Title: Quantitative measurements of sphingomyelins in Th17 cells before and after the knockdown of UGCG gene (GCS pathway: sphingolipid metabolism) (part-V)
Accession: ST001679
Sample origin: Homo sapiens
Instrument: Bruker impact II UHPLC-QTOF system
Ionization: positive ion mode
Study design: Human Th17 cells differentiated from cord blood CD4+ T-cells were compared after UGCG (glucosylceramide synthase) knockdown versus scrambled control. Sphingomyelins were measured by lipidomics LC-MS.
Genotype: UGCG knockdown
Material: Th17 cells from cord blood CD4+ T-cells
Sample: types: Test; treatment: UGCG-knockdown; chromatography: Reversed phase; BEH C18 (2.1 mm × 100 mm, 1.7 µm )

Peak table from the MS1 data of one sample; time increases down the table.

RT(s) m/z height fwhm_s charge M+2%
158 892.536 3.9e3 6 1 21
158 477.299 3.1e3 6 2 -
158 579.290 2.1e3 12 - -
158 455.287 2.0e3 6 2 -
159 360.102 1.4e3 14 - -
159 796.538 1.3e3 9 1 -
159 312.194 8.2e2 9 - -
159 433.273 7.6e2 6 2 -
159 848.511 4.9e3 6 1 16
159 804.485 4.9e3 6 1 19
159 359.089 3.3e3 14 - -
159 358.105 2.9e3 14 - -
159 352.040 9.9e2 4 - -
160 334.030 5.3e3 4 1 54
160 675.436 1.1e3 6 - -
160 272.108 1.0e3 4 - -
160 646.408 9.7e2 9 - -
160 653.923 7.9e2 6 - -
160 760.459 5.2e3 5 1 13
160 708.486 3.0e3 8 1 -
160 752.513 2.1e3 8 1 -
160 385.107 1.8e3 14 - -
160 361.088 1.6e3 13 1 -
160 389.212 1.1e3 10 - -
160 328.168 7.8e2 6 - -
160 748.538 7.6e2 6 - -
161 205.084 5.4e3 14 1 -
161 716.434 4.7e3 5 1 12
161 200.198 1.4e3 10 - -
161 660.486 1.2e3 5 1 -
161 302.285 9.8e2 6 - -
161 704.513 9.0e2 7 1 -
161 259.188 7.7e2 12 - -
161 580.293 7.4e2 13 - -
161 664.459 4.5e3 7 1 13
162 672.408 3.2e3 6 1 16
162 609.397 8.6e2 5 - -
162 653.424 8.2e2 4 - -
162 331.246 3.1e3 10 1 -
162 372.242 3.1e3 10 - -
162 285.161 8.8e2 5 - -
162 283.049 7.7e2 65 - -
163 620.434 5.2e3 10 1 -
163 588.385 2.2e3 4 1 -
163 628.381 2.1e3 6 1 16
163 298.345 1.8e3 5 1 -
163 597.478 1.7e3 5 1 -
163 565.370 1.2e3 5 - -
163 352.244 3.3e3 16 1 -
163 342.371 1.8e3 5 1 -
163 584.356 1.7e3 5 1 -
163 572.434 1.4e3 6 1 -
163 616.460 1.2e3 6 1 -
164 330.262 4.5e3 17 - -
164 362.913 2.1e3 4 1 58
164 489.359 2.0e3 8 1 -
164 269.207 1.5e3 12 - -
164 391.200 1.1e3 7 - -
164 370.216 9.8e2 14 - -
164 380.923 8.6e2 3 - -
164 300.990 7.5e2 4 - -
164 409.281 3.7e3 14 - -
164 371.324 2.2e3 14 1 -
164 403.938 1.6e3 5 1 43
164 270.242 1.1e3 9 - -
164 244.877 1.1e3 45 - -
165 528.408 1.4e3 6 1 -
165 484.382 1.3e3 9 1 -
165 312.251 8.7e2 10 - -
165 540.330 8.0e2 5 - -
165 399.248 3.9e3 8 1 -
165 444.330 3.9e3 12 1 8
165 400.304 2.6e3 8 - -
165 393.307 1.8e3 14 1 -
166 488.356 4.9e3 12 - -
166 383.277 1.3e3 9 - -
166 440.356 1.3e3 8 1 -
166 317.207 8.2e2 8 - -
166 244.225 7.5e2 6 - -
167 297.202 1.2e3 8 - -
167 491.372 1.1e3 6 2 -
167 437.205 7.7e2 6 - -
168 356.278 2.1e3 8 1 -
168 546.372 2.1e3 6 2 -
168 396.329 9.6e2 9 - -
168 452.319 9.3e2 12 - -
168 590.397 9.2e2 6 2 -
168 401.307 8.8e2 7 - -
168 429.238 8.6e2 20 - -
168 359.090 1.6e3 7 - -
168 410.284 1.1e3 14 - -
168 443.239 9.2e2 9 - -
168 335.277 7.4e2 11 - -
168 339.288 7.4e2 7 - -
169 524.359 2.9e3 5 2 -
169 205.083 2.3e3 8 1 -
169 568.385 1.6e3 6 2 -
169 369.123 1.1e3 7 - -
169 248.229 8.1e2 10 - -
169 313.175 8.0e2 9 - -
169 300.288 7.9e2 7 - -
169 427.265 1.3e3 13 - -
169 584.397 9.8e2 7 1 -
169 428.066 9.7e2 9 - -
170 496.345 1.2e3 13 1 -
170 986.654 9.9e2 5 1 -
170 502.346 4.3e3 5 2 -
170 247.225 2.8e3 11 - -
170 291.251 2.2e3 14 - -
170 297.080 1.7e3 10 - -
170 942.630 1.7e3 5 1 -
170 459.177 1.6e3 12 1 -
170 319.282 1.3e3 7 - -
170 490.328 9.5e2 7 - -
170 460.291 8.8e2 11 - -
170 441.329 8.4e2 4 - -
170 727.950 7.8e2 6 - -
170 874.569 7.7e2 5 - -
171 371.238 4.4e3 7 - -
171 270.314 3.5e3 12 1 -
171 898.604 3.5e3 6 1 17
171 309.047 3.0e3 348 1 -
171 411.091 1.4e3 8 - -
171 344.224 1.4e3 11 - -
171 469.390 1.3e3 6 - -
171 705.436 1.3e3 5 - -
171 540.371 9.3e2 10 - -
171 331.265 8.0e2 14 - -
171 458.320 4.5e3 6 2 -
171 480.333 4.2e3 6 2 -
171 429.224 1.9e3 6 1 -
171 380.335 1.6e3 9 1 -
171 786.516 1.6e3 5 1 -
171 413.249 1.3e3 7 - -
171 331.246 1.2e3 5 - -
171 369.221 1.2e3 16 - -
171 830.542 1.2e3 6 1 -
172 436.307 3.3e3 6 2 -
172 600.465 1.8e3 10 1 -
172 503.203 1.8e3 10 - -
172 520.393 1.5e3 6 2 -
172 342.370 1.3e3 5 - -
172 519.176 1.1e3 11 - -
172 727.450 9.9e2 6 1 -
172 472.325 9.2e2 6 - -
172 661.409 2.8e3 5 2 -
172 424.361 2.8e3 10 1 -
172 742.491 1.7e3 6 1 -
172 363.307 1.1e3 5 - -
172 258.241 1.0e3 7 - -
172 600.429 1.0e3 7 - -
172 705.937 9.7e2 5 2 -
172 615.449 8.9e2 8 - -
172 547.229 8.8e2 9 - -
172 371.161 8.0e2 17 - -
173 468.387 4.8e3 9 - -
173 512.413 3.9e3 10 1 -
173 425.213 3.2e3 5 1 -
173 403.231 2.5e3 6 1 -
173 427.066 2.0e3 9 - -
173 683.422 1.9e3 5 2 -
173 414.293 1.6e3 5 2 -
173 441.186 4.9e3 5 1 12
173 639.396 3.2e3 5 2 -
173 556.439 2.8e3 9 1 -
173 698.466 2.2e3 7 1 -
173 329.157 1.7e3 6 - -
173 654.439 1.7e3 6 1 -
173 556.403 1.0e3 9 - -
173 299.060 8.2e2 10 - -
174 617.382 3.7e3 5 2 -
174 379.270 1.1e3 7 - -
174 361.220 8.0e2 12 - -
174 595.369 4.6e3 5 2 -
174 325.319 4.3e3 5 1 -
174 566.387 1.3e3 7 1 -
174 702.497 1.2e3 10 1 -
174 363.297 8.0e2 3 - -
174 522.361 7.6e2 8 - -
174 565.351 7.6e2 19 - -
175 573.356 4.7e3 5 2 -
175 341.314 3.3e3 8 1 -
175 610.413 1.5e3 6 1 -
175 586.448 8.8e2 7 - -
175 494.321 3.9e3 8 1 -
175 658.470 1.5e3 8 1 -
176 551.343 4.4e3 5 2 -
176 1084.644 9.4e2 4 1 -
176 533.169 8.7e2 4 - -
176 529.330 3.3e3 5 2 -
176 570.418 3.0e3 6 1 -
176 614.444 1.9e3 8 - -
176 1040.619 1.5e3 5 1 -
176 542.423 1.0e3 6 - -
176 498.397 9.1e2 12 - -
176 261.183 9.0e2 6 - -
176 426.085 7.5e2 23 - -
177 996.596 2.3e3 4 1 21
177 549.413 1.7e3 5 2 -
177 293.245 1.1e3 11 - -
